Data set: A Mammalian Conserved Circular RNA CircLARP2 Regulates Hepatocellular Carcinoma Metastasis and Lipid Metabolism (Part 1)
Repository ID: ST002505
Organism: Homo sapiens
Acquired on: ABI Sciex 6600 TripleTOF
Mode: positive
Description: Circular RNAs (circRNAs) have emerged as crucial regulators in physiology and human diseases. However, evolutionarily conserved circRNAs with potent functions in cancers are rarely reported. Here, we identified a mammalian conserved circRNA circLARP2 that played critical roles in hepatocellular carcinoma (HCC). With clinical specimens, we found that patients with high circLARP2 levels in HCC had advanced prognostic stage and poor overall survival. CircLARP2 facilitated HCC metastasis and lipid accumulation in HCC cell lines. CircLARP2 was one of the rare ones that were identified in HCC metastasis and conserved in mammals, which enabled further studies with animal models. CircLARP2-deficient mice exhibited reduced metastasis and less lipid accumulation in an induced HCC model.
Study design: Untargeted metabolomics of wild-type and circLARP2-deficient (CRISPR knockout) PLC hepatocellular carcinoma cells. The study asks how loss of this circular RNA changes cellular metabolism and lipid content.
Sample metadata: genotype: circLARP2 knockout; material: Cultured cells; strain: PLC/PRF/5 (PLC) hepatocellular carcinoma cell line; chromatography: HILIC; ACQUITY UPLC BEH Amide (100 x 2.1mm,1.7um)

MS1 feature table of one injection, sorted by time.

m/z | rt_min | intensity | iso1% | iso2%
236.074 | 2.97 | 7.2e3 | 14 | -
257.111 | 2.97 | 6.6e3 | - | -
608.458 | 2.97 | 6.5e3 | 32 | -
647.509 | 2.97 | 4.5e3 | 46 | -
231.040 | 2.97 | 3.5e3 | - | -
566.305 | 2.97 | 2.8e3 | 30 | -
192.052 | 2.97 | 2.4e3 | - | -
390.089 | 2.97 | 2.3e3 | - | -
342.261 | 2.98 | 1.1e4 | - | -
606.446 | 2.98 | 8.8e3 | 44 | -
319.130 | 2.98 | 3.9e3 | - | -
165.064 | 2.98 | 2.9e3 | - | -
231.043 | 2.98 | 2.7e3 | - | -
388.227 | 2.98 | 2.7e3 | - | -
505.342 | 3.00 | 2.4e3 | - | -
188.070 | 3.00 | 2.3e3 | - | -
318.297 | 3.01 | 4.4e3 | - | -
555.386 | 3.01 | 3.0e3 | - | -
580.427 | 3.01 | 2.8e3 | 36 | -
183.020 | 3.01 | 2.4e3 | - | -
102.127 | 3.02 | 1.1e4 | - | -
116.044 | 3.02 | 1.0e4 | - | -
452.309 | 3.02 | 9.7e3 | 26 | -
159.050 | 3.02 | 7.9e3 | - | -
301.283 | 3.02 | 7.8e3 | - | -
206.079 | 3.02 | 6.6e3 | 19 | -
316.282 | 3.02 | 5.6e3 | - | -
578.412 | 3.02 | 4.5e3 | 34 | -
119.036 | 3.02 | 3.1e3 | - | -
596.364 | 3.02 | 2.9e3 | 42 | -
166.071 | 3.03 | 1.9e4 | - | -
338.340 | 3.03 | 1.1e4 | - | -
261.124 | 3.03 | 5.9e3 | 22 | -
598.381 | 3.03 | 3.9e3 | 39 | -
316.308 | 3.03 | 3.8e3 | 54 | -
229.028 | 3.03 | 3.7e3 | - | -
719.564 | 3.04 | 1.4e4 | 40 | 19
717.549 | 3.04 | 1.2e4 | 42 | -
520.504 | 3.04 | 7.4e3 | - | -
196.080 | 3.04 | 7.2e3 | 14 | -
521.508 | 3.04 | 4.6e3 | - | -
844.608 | 3.04 | 4.4e3 | 44 | -
518.491 | 3.04 | 2.9e3 | - | -
600.317 | 3.04 | 2.4e3 | - | -
349.167 | 3.05 | 2.7e3 | - | -
331.205 | 3.06 | 1.5e4 | 18 | -
167.116 | 3.06 | 1.5e4 | 12 | -
130.063 | 3.06 | 6.5e3 | 12 | -
566.448 | 3.06 | 3.1e3 | - | -
548.362 | 3.07 | 1.4e4 | 29 | -
536.370 | 3.07 | 1.1e4 | 33 | -
130.065 | 3.07 | 8.5e3 | 9 | -
691.536 | 3.07 | 3.3e3 | 48 | -
711.064 | 3.07 | 2.5e3 | - | -
238.092 | 3.09 | 9.6e3 | 12 | -
316.248 | 3.09 | 7.5e3 | - | -
385.270 | 3.09 | 4.7e3 | - | -
534.352 | 3.09 | 3.0e3 | 35 | -
176.073 | 3.09 | 3.0e3 | - | -
482.319 | 3.10 | 1.3e4 | - | -
464.305 | 3.10 | 9.5e3 | 36 | -
334.294 | 3.10 | 5.1e3 | 24 | -
504.338 | 3.11 | 1.5e4 | - | -
320.103 | 3.11 | 1.0e4 | - | -
520.727 | 3.11 | 9.6e3 | 36 | -
626.325 | 3.11 | 7.9e3 | 27 | -
294.103 | 3.11 | 5.6e3 | - | -
705.572 | 3.11 | 5.3e3 | - | -
165.060 | 3.11 | 4.1e3 | - | -
339.344 | 3.11 | 3.9e3 | - | -
233.174 | 3.11 | 3.7e3 | - | -
180.086 | 3.11 | 3.5e3 | - | -
536.330 | 3.11 | 3.0e3 | - | -
153.995 | 3.11 | 2.8e3 | - | -
538.343 | 3.11 | 2.7e3 | - | -
339.284 | 3.12 | 8.8e3 | - | -
167.078 | 3.12 | 2.9e3 | - | -
478.328 | 3.13 | 1.1e4 | - | -
312.130 | 3.13 | 4.1e3 | - | -
174.058 | 3.13 | 2.7e3 | - | -
224.066 | 3.13 | 2.4e3 | - | -
263.123 | 3.13 | 2.4e3 | - | -
478.324 | 3.14 | 1.6e4 | - | -
518.321 | 3.14 | 1.0e4 | 37 | -
494.795 | 3.14 | 6.7e3 | 36 | -
245.094 | 3.14 | 5.2e3 | - | -
294.099 | 3.14 | 3.5e3 | - | -
412.206 | 3.14 | 2.9e3 | - | -
339.342 | 3.14 | 2.9e3 | - | -
104.106 | 3.14 | 2.8e3 | - | -
192.050 | 3.14 | 2.5e3 | - | -
601.317 | 3.14 | 2.3e3 | - | -
216.096 | 3.15 | 1.2e4 | - | -
492.305 | 3.15 | 9.8e3 | 31 | -
127.098 | 3.15 | 7.4e3 | - | -
476.309 | 3.15 | 6.0e3 | - | -
220.091 | 3.15 | 5.5e3 | - | -
263.068 | 3.15 | 3.3e3 | - | -
814.688 | 3.15 | 2.8e3 | - | -
305.115 | 3.15 | 2.6e3 | - | -
572.294 | 3.15 | 2.4e3 | - | -
173.082 | 3.16 | 1.0e4 | - | -
235.117 | 3.16 | 6.8e3 | 27 | -
111.054 | 3.16 | 5.9e3 | - | -
284.099 | 3.16 | 4.1e3 | - | -
598.295 | 3.16 | 3.5e3 | - | -
492.789 | 3.16 | 2.9e3 | - | -
313.271 | 3.16 | 2.7e3 | - | -
277.120 | 3.16 | 2.4e3 | - | -
483.323 | 3.17 | 1.3e4 | 18 | -
173.079 | 3.17 | 1.1e4 | - | -
110.070 | 3.17 | 4.7e3 | - | -
156.076 | 3.17 | 4.0e3 | - | -
112.049 | 3.17 | 3.6e3 | - | -
281.092 | 3.17 | 3.4e3 | - | -
319.128 | 3.17 | 2.9e3 | - | -
252.104 | 3.17 | 2.7e3 | - | -
483.360 | 3.18 | 1.2e4 | 22 | -
323.110 | 3.18 | 5.2e3 | - | -
273.089 | 3.18 | 4.4e3 | - | -
502.288 | 3.19 | 2.0e4 | 27 | 16
150.058 | 3.19 | 7.8e3 | - | -
542.306 | 3.19 | 5.7e3 | 29 | -
389.224 | 3.19 | 4.7e3 | - | -
84.055 | 3.19 | 3.8e3 | - | -
192.101 | 3.20 | 1.4e4 | 15 | -
466.289 | 3.20 | 2.4e3 | 33 | -
298.113 | 3.22 | 7.6e3 | 14 | -
411.357 | 3.22 | 4.7e3 | 28 | -
462.295 | 3.22 | 2.6e3 | 31 | -
500.272 | 3.22 | 2.2e3 | 32 | -
152.056 | 3.23 | 8.6e3 | 7 | -
411.354 | 3.23 | 4.7e3 | 28 | -
478.291 | 3.24 | 3.8e3 | - | -
247.142 | 3.24 | 2.5e3 | - | -
222.115 | 3.25 | 9.1e3 | 13 | -
493.372 | 3.25 | 6.0e3 | - | -
216.068 | 3.25 | 2.3e3 | - | -
454.291 | 3.26 | 2.0e4 | 22 | 5
653.546 | 3.26 | 1.7e4 | 44 | -
649.516 | 3.26 | 1.0e4 | 46 | -
158.153 | 3.26 | 9.0e3 | - | -
491.359 | 3.26 | 6.8e3 | 28 | -
639.532 | 3.26 | 5.1e3 | 46 | -
284.096 | 3.26 | 4.2e3 | - | -
554.340 | 3.26 | 2.6e3 | - | -
385.340 | 3.26 | 2.6e3 | 27 | -
623.499 | 3.28 | 1.7e4 | 49 | -
341.303 | 3.28 | 1.1e4 | 30 | -
296.132 | 3.28 | 9.9e3 | 20 | -
909.540 | 3.28 | 9.6e3 | 44 | 29
339.288 | 3.28 | 8.7e3 | 28 | -
452.273 | 3.28 | 8.7e3 | 25 | -
320.106 | 3.28 | 7.5e3 | 13 | -
288.214 | 3.28 | 6.2e3 | 22 | -
641.544 | 3.28 | 6.2e3 | 42 | -
655.559 | 3.28 | 5.8e3 | 37 | -
361.274 | 3.28 | 5.4e3 | 23 | 25
907.525 | 3.28 | 5.4e3 | 50 | -
887.555 | 3.28 | 5.1e3 | 45 | -
923.498 | 3.28 | 4.3e3 | 44 | -
836.538 | 3.28 | 4.1e3 | 55 | -
885.543 | 3.28 | 4.1e3 | 45 | -
643.560 | 3.28 | 3.9e3 | 38 | -
583.322 | 3.28 | 2.9e3 | - | -
902.569 | 3.28 | 2.9e3 | 41 | -
141.998 | 3.28 | 2.5e3 | - | -
947.492 | 3.28 | 2.3e3 | - | -
613.517 | 3.29 | 1.5e4 | 44 | -
615.529 | 3.29 | 1.3e4 | 43 | -
909.545 | 3.29 | 7.8e3 | 54 | -
925.516 | 3.29 | 6.2e3 | 49 | -
904.583 | 3.29 | 3.2e3 | 50 | -
99.090 | 3.29 | 2.8e3 | - | -
597.485 | 3.30 | 5.7e3 | 49 | -
617.545 | 3.30 | 5.2e3 | 38 | -
313.272 | 3.30 | 4.5e3 | - | -
153.040 | 3.30 | 3.5e3 | - | -
440.203 | 3.30 | 3.4e3 | 21 | -
587.498 | 3.31 | 2.9e3 | 45 | -
465.344 | 3.31 | 2.6e3 | - | -
265.066 | 3.31 | 2.6e3 | - | -
174.076 | 3.32 | 1.1e4 | - | -
573.484 | 3.32 | 3.4e3 | 47 | -
679.509 | 3.32 | 2.5e3 | 37 | -
589.516 | 3.34 | 9.1e3 | 43 | 25
107.050 | 3.34 | 4.3e3 | - | -
715.059 | 3.34 | 3.5e3 | - | -
389.229 | 3.34 | 3.3e3 | - | -
204.123 | 3.35 | 1.6e4 | 9 | -
400.278 | 3.35 | 8.8e3 | 26 | -
509.369 | 3.35 | 3.5e3 | - | -
107.048 | 3.35 | 2.5e3 | - | -
307.109 | 3.35 | 2.3e3 | - | -
204.121 | 3.36 | 1.4e4 | 10 | -
120.080 | 3.36 | 9.3e3 | 9 | -
166.085 | 3.36 | 4.4e3 | - | -
208.095 | 3.36 | 3.3e3 | - | -
162.089 | 3.36 | 3.1e3 | - | -
563.500 | 3.36 | 2.2e3 | 44 | -
